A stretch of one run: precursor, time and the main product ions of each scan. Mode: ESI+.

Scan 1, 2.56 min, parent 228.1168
# mass  I
228.120  100
206.892  12
209.988  11
163.966  10
184.153  10
184.133  9
121.037  9

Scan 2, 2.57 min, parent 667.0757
# mass  I
622.023  100
623.065  22
81.032  16
659.727  15
623.031  11
407.837  11
455.989  11
487.928  11
624.032  10
165.041  10

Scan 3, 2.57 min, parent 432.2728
# mass  I
415.254  100
416.256  18
133.087  16
228.118  8
177.114  7
89.060  5

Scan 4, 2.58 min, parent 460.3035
# mass  I
460.310  100
415.253  37
416.263  10
442.262  7
228.119  7
133.085  5
177.113  4
254.136  3
425.934  3
179.120  3

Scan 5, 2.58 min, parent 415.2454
# mass  I
133.086  100
177.113  70
89.060  37
371.227  31
228.126  29
221.137  17
265.166  17
104.055  15
126.015  14
328.854  13

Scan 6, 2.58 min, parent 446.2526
# mass  I
429.232  100
103.038  29
133.085  15
221.137  15
109.103  10
223.044  10
347.036  10
297.147  10
175.094  9
309.198  9

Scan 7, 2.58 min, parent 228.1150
# mass  I
228.119  100
205.087  18
211.130  10
107.084  10
123.078  9
186.955  9
211.097  8
169.131  7
199.018  2

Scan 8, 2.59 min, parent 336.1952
# mass  I
290.194  100
131.070  47
334.169  45
238.182  35
265.164  33
109.065  30
185.114  28
170.099  26
313.012  25
159.065  24

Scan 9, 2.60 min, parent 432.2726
# mass  I
415.253  100
432.279  66
416.257  26
133.086  20
177.113  10
89.060  6
228.120  5

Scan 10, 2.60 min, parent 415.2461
# mass  I
133.086  100
177.112  83
221.137  39
89.061  29
371.234  14
134.092  12
283.166  11
265.161  11
327.207  10
90.064  10

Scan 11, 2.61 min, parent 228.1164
# mass  I
228.120  100
143.021  16
137.099  12
186.944  10
189.043  8
186.962  8
186.985  8
197.077  7
206.043  6
110.006  4

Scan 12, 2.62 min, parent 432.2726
# mass  I
415.254  100
416.255  22
228.120  16
133.086  16
177.110  12
89.062  8
417.264  7
415.307  6

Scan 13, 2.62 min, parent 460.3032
# mass  I
460.308  100
415.251  24
442.261  17
414.267  7
147.062  6
373.023  5
182.044  5
253.098  4
229.194  4
272.160  4

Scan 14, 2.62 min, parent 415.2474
# mass  I
133.086  100
89.062  23
300.135  20
106.085  18
371.231  18
374.044  17
222.131  17
265.146  16
357.125  16
177.114  15

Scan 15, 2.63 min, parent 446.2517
# mass  I
429.232  100
446.257  76
147.062  17
133.085  15
177.109  15
430.240  14
323.168  13
411.211  12
103.041  10
121.085  8

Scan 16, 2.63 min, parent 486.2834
# mass  I
248.145  100
292.172  83
204.124  65
442.265  42
336.199  35
380.229  29
237.107  22
228.128  21
451.158  19
452.246  18

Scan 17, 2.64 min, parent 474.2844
# mass  I
474.289  100
429.232  11
131.071  7
133.086  7
103.042  7
430.238  5
216.102  4
327.196  4
228.120  4
207.115  4

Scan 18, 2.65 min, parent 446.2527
# mass  I
429.231  100
446.258  55
133.089  18
430.229  15
444.271  13
235.112  12
103.041  12
175.099  11
416.505  9
364.167  8

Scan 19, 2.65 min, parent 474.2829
# mass  I
474.288  100
271.115  60
429.233  36
128.074  25
133.081  25
267.153  22
456.269  21
228.115  20
435.712  20
262.165  18

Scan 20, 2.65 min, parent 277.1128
# mass  I
120.079  100
106.091  68
231.124  66
219.140  57
167.110  50
258.159  50
259.175  45
196.171  37
252.951  34
235.081  16

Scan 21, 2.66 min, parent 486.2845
# mass  I
486.292  100
103.038  42
292.187  37
115.050  34
239.147  33
133.088  32
443.172  31
279.137  30
162.053  27
248.146  26

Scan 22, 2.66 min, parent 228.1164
# mass  I
186.959  100
182.114  67
191.143  60
204.964  59
185.967  57
183.144  52
188.115  23

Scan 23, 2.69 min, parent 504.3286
# mass  I
459.280  100
460.282  27
177.110  25
133.087  18
501.307  8
371.223  8
487.300  8
134.090  6
265.160  6
270.119  5

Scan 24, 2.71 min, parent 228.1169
# mass  I
228.121  100
145.930  13
114.968  12
163.961  11
187.956  10
116.933  7
173.155  3

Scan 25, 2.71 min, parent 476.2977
# mass  I
476.304  100
459.279  94
460.280  26
133.086  20
177.111  11
89.060  6
415.250  4

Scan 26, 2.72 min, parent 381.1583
# mass  I
139.048  100
362.193  58
363.159  52
96.068  35
301.149  32
180.064  29
119.085  28
340.101  28
223.158  26
240.990  26

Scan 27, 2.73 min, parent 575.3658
# mass  I
530.317  100
531.316  26
248.154  25
204.120  15
380.235  15
336.209  15
292.183  15
560.325  14
532.327  12
521.243  10

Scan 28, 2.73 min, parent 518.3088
# mass  I
518.312  100
473.258  21
455.252  10
235.118  8
315.140  8
103.038  7
219.124  7
500.309  6
497.148  6
515.124  6

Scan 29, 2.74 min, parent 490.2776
# mass  I
473.255  100
474.259  41
133.084  38
235.122  21
221.139  15
286.072  13
89.060  11
103.040  11
177.113  11
191.091  10

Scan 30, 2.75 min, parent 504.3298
# mass  I
300.174  100
501.083  96
448.094  87
502.239  74
338.991  71
370.051  69
328.667  59
103.037  57
133.086  57
447.853  55

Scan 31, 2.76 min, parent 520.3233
# mass  I
520.330  100
503.306  54
133.085  17
177.112  12
504.308  11
265.162  9
505.310  6
500.311  4
221.138  4
473.268  4

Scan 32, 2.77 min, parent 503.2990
# mass  I
133.086  100
177.113  83
487.241  55
265.166  41
221.141  23
178.115  23
89.063  22
133.115  21
298.155  19
133.063  19

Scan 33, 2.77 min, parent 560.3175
# mass  I
544.332  100
543.307  62
350.211  57
306.192  57
545.330  46
560.326  39
482.308  34
439.263  28
263.159  25
133.085  24

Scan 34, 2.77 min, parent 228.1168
# mass  I
228.116  100
145.927  34
135.119  20
193.081  20
170.052  16
129.969  16
186.982  13
202.079  10

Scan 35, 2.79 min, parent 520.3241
# mass  I
520.331  100
503.306  64
133.086  16
504.310  14
177.112  9
221.137  3

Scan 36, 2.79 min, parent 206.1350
# mass  I
188.127  100
170.115  55
142.128  44
113.062  34
131.005  31
188.161  26
127.110  21
149.911  16
178.164  16

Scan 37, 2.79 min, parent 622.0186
# mass  I
574.342  100
540.001  53
248.149  31
292.174  29
575.343  26
413.988  26
604.350  22
558.015  21
380.220  17
619.389  17

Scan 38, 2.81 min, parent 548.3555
# mass  I
548.362  100
503.308  17
530.309  4
133.088  4
353.208  4
177.111  4
221.134  4
504.307  3
345.203  3
155.088  3

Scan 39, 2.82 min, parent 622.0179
# mass  I
574.342  100
336.198  73
248.147  63
475.981  59
540.007  55
575.345  40
580.979  36
316.939  35
227.925  32
479.993  32

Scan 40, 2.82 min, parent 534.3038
# mass  I
534.311  100
103.040  42
517.285  40
518.305  11
191.090  10
165.045  9
104.046  8
328.172  8
505.028  8
177.110  7

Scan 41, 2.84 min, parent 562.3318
# mass  I
518.287  100
195.087  66
334.203  60
160.103  59
371.230  56
453.270  56
327.194  54
160.085  52
401.078  52
149.100  50

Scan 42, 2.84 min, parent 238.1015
# mass  I
192.101  100
120.079  51
166.088  30
238.105  28
95.088  6
194.105  6
167.088  6
122.086  6
143.089  5
221.051  5

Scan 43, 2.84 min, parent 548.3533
# mass  I
103.039  100
526.984  68
177.111  66
223.142  60
416.241  57
120.064  56
133.085  54
531.260  48
287.135  44
381.919  43

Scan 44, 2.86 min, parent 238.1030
# mass  I
192.102  100
238.106  89
120.082  50
121.082  32
166.085  30
193.105  19
210.040  15
167.085  15
161.092  14
172.971  13

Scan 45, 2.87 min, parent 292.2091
# mass  I
292.213  100
275.154  87
80.072  80
187.101  73
221.143  62
273.026  59
277.098  57
229.122  52
165.090  51
111.082  48

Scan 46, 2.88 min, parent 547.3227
# mass  I
133.087  100
177.112  39
89.059  34
221.141  28
503.307  18
219.118  14
283.175  11
441.265  11
459.274  10
327.194  10

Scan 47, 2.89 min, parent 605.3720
# mass  I
306.191  100
133.084  76
588.360  63
350.217  62
81.034  47
219.141  44
351.216  44
293.137  44
103.036  39
229.122  39

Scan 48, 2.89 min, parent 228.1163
# mass  I
228.120  100
185.991  17
186.956  17
184.986  16
182.113  13

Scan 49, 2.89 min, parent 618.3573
# mass  I
618.358  100
336.212  72
380.225  61
227.934  46
377.994  45
413.985  45
206.129  44
213.129  42
396.263  42
254.927  42

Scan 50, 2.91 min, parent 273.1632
# mass  I
273.164  100
212.166  39
185.095  19
178.995  16
98.059  15
215.001  13
125.089  12
206.052  6
254.093  4

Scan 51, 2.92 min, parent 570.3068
# mass  I
570.312  100
504.657  26
91.055  25
293.134  24
438.659  24
264.044  24
237.990  20
331.020  20
505.049  20
328.167  19

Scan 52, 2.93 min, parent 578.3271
# mass  I
561.307  100
133.085  68
481.122  34
90.055  30
103.039  30
175.080  28
575.660  28
344.036  28
355.787  28
483.132  27

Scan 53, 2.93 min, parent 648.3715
# mass  I
632.365  100
648.379  78
394.253  61
526.318  54
631.359  45
438.265  42
350.211  41
633.383  38
306.190  30
482.294  23

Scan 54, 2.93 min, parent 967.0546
# mass  I
922.015  100
923.012  18
923.049  17
745.426  9
924.002  9
789.459  9
965.266  8
545.955  6
963.480  5
751.700  5

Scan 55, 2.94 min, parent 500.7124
# mass  I
404.242  100
406.220  79
403.741  54
401.260  39
454.171  37
210.114  33
288.159  31
404.740  30
395.219  30
381.133  28

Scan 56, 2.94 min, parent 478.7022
# mass  I
384.205  100
381.724  73
177.113  32
384.712  30
401.294  30
373.208  28
142.935  27
144.077  27
188.099  23
284.138  22

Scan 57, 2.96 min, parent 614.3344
# mass  I
298.844  100
369.186  98
119.081  96
446.746  89
226.105  88

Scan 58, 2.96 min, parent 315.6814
# mass  I
89.059  100
298.673  88
123.079  85
263.152  78
210.114  74
195.123  71
296.683  70
218.097  64
174.074  61
285.192  61

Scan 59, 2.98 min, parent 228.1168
# mass  I
228.119  100
168.135  40
186.151  32
136.953  14
151.105  12
186.192  9
211.143  4

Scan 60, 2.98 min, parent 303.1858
# mass  I
182.118  100
236.000  79
220.142  73
117.088  61
207.132  58
131.072  56
89.062  53
237.112  52
99.091  51
144.100  51

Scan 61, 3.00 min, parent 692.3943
# mass  I
394.241  100
676.408  84
482.294  58
306.197  45
125.061  39
526.316  37
438.262  37
350.215  36
675.395  36
261.134  32

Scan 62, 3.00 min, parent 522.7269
# mass  I
425.758  100
428.232  55
428.740  35
423.272  22
457.680  21
476.701  21
423.764  20
221.144  18
160.129  16
398.856  16

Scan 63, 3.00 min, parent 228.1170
# mass  I
228.119  100
209.148  13
158.058  12
114.970  10
186.957  8
121.099  7

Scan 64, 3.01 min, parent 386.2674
# mass  I
369.253  100
147.101  32
157.081  23
370.251  22
311.211  22
249.165  22
195.037  21
240.154  21
133.087  18
384.278  18

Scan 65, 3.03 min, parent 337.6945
# mass  I
89.060  100
329.187  95
133.086  84
221.138  76
177.111  71
233.067  50
232.124  43
277.253  42
293.134  41
240.116  38

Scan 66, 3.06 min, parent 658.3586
# mass  I
453.257  100
235.135  87
318.150  87
121.081  76
251.142  75
655.453  75
396.204  74
329.208  70
264.911  65
159.113  64

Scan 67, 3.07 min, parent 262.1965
# mass  I
206.138  100
262.200  17
207.141  12
188.128  4

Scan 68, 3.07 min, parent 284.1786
# mass  I
284.181  100
235.165  2
267.114  2
95.053  2
265.086  2
127.107  2
282.154  2
277.090  1
182.088  1
248.142  1

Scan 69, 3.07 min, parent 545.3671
# mass  I
284.184  100
450.242  17
450.750  11
285.182  11
447.763  10
498.703  10
448.271  8
133.085  6
451.296  5
498.207  5

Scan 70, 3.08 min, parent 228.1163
# mass  I
228.119  100
209.976  15
126.104  13
137.094  13
191.104  12
155.000  10
163.935  10
109.101  9
103.076  8
145.920  5

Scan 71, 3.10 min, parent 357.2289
# mass  I
133.085  100
340.206  95
351.201  81
89.061  76
177.114  49
243.155  41
221.134  35
340.707  31
189.139  29
152.059  28

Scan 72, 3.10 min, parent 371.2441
# mass  I
131.074  100
183.043  71
228.122  66
133.086  63
89.059  50
204.094  49
251.038  49
335.048  46
353.221  45
314.993  42

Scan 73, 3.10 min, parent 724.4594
# mass  I
133.082  100
327.204  55
307.973  54
335.144  49
592.157  41
618.116  38
298.184  36
594.934  35
586.327  34
476.097  34

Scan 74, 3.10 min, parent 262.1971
# mass  I
206.139  100
218.147  14
245.131  13
188.135  5

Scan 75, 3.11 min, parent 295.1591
# mass  I
95.085  100
241.183  80
207.099  73
187.135  61
201.089  56
232.103  52
236.169  49
276.128  49
232.147  45
137.109  39

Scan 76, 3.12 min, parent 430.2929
# mass  I
228.118  100
413.271  39
261.040  34
226.103  24
430.298  24
227.059  24
397.740  21
147.101  20
271.064  16
410.088  15

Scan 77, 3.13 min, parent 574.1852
# mass  I
574.189  100
523.225  86
523.725  63
517.741  24
120.079  21
524.230  20
524.262  20
259.174  17
370.201  17
472.759  17

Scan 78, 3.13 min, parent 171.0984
# mass  I
125.096  100
97.103  68
171.102  58
107.087  11
111.114  9
135.074  9
153.087  8
98.104  7
143.106  7
128.952  5

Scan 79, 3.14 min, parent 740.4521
# mass  I
740.463  100
133.085  25
723.436  15
177.113  14
724.434  4
113.057  3
134.092  3
309.192  2
562.787  2
467.206  2

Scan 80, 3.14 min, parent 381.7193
# mass  I
133.086  100
89.060  79
166.088  36
373.213  31
210.117  29
362.221  27
362.722  16
177.112  16
373.711  14
371.235  13

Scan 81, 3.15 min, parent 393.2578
# mass  I
133.085  100
391.228  49
199.147  44
87.049  43
201.064  43
150.008  40
177.107  38
189.118  32
173.094  31
235.113  30

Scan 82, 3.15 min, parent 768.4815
# mass  I
768.493  100
723.430  11
133.086  9
177.116  6
384.198  5
684.518  5
724.039  5
551.033  4
221.146  4
131.069  4

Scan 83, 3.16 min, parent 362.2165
# mass  I
133.087  100
177.109  45
89.061  45
221.134  31
243.145  23
265.158  16
130.904  15
193.049  13
102.069  13
90.062  12

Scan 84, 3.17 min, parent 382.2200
# mass  I
133.088  100
89.061  83
177.110  81
373.214  79
144.073  69
170.092  67
177.054  64
185.124  57
209.117  53
175.097  52

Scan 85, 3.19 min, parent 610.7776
# mass  I
513.808  100
517.283  57
516.289  55
511.325  46
514.312  46
545.234  42
177.111  32
512.337  31
551.298  28
564.754  27

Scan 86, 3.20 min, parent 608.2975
# mass  I
511.325  100
545.741  50
545.240  48
513.809  35
569.772  29
177.109  23
214.052  20
316.115  20
494.803  18
215.042  18

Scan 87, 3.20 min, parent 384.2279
# mass  I
133.086  100
89.060  98
177.112  76
221.140  32
265.163  26
102.066  17
134.089  17
384.230  14
199.123  11
243.149  10

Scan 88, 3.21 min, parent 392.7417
# mass  I
133.085  100
177.110  55
89.060  47
384.240  35
102.069  17
221.133  15
384.727  14
340.203  13
244.154  12
90.068  10

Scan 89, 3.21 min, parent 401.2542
# mass  I
133.084  100
384.233  98
89.059  55
384.734  48
243.150  36
392.753  35
177.111  34
362.221  28
134.086  27
283.175  25

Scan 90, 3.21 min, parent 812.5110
# mass  I
812.520  100
568.035  19
807.712  18
177.086  14
307.234  14
356.061  14
615.230  13
233.071  13
767.450  13
793.084  13

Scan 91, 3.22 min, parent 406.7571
# mass  I
89.061  100
405.191  97
405.242  97
133.085  96
144.084  59
217.063  54
396.225  50
210.130  46
313.219  40
323.226  39

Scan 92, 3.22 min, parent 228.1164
# mass  I
228.120  100
211.026  19
173.111  15
155.051  14
164.116  14
181.953  13
186.142  6

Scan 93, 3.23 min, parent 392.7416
# mass  I
133.089  100
177.110  41
221.144  30
103.038  24
384.232  23
265.160  22
384.737  22
89.057  20
155.103  14
327.204  12

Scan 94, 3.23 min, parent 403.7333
# mass  I
177.112  100
133.090  89
221.142  80
373.222  73
195.099  63
395.223  58
402.207  58
384.250  56
342.229  54
89.056  54

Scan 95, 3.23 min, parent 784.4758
# mass  I
784.485  100
133.085  50
782.723  30
508.087  28
201.108  24
358.015  22
156.076  22
358.989  22
116.067  21
474.359  21

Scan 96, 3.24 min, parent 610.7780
# mass  I
516.279  100
513.804  95
133.086  48
511.333  46
564.249  45
533.333  44
511.825  41
514.316  38
562.260  34
516.780  29

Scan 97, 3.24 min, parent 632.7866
# mass  I
538.298  100
535.818  71
567.249  51
536.320  33
538.802  27
133.086  25
265.161  24
533.341  21
586.254  19
177.110  19

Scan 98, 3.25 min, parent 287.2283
# mass  I
184.169  100
287.232  25
185.172  12

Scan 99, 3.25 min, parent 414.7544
# mass  I
133.085  100
89.060  70
221.136  55
177.112  50
406.250  23
199.125  16
117.090  15
178.112  15
175.098  15
353.220  10

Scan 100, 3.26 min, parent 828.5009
# mass  I
133.086  100
89.062  36
826.507  26
811.489  22
265.164  22
611.805  20
221.135  19
157.089  18
177.109  17
161.113  14

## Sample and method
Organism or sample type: Homo sapiens
MS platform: maXis
Study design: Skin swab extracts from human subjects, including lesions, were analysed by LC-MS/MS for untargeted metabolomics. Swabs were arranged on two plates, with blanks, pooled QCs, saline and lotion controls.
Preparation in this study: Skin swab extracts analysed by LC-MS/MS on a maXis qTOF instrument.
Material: skin swab extract
Title: skin swabs
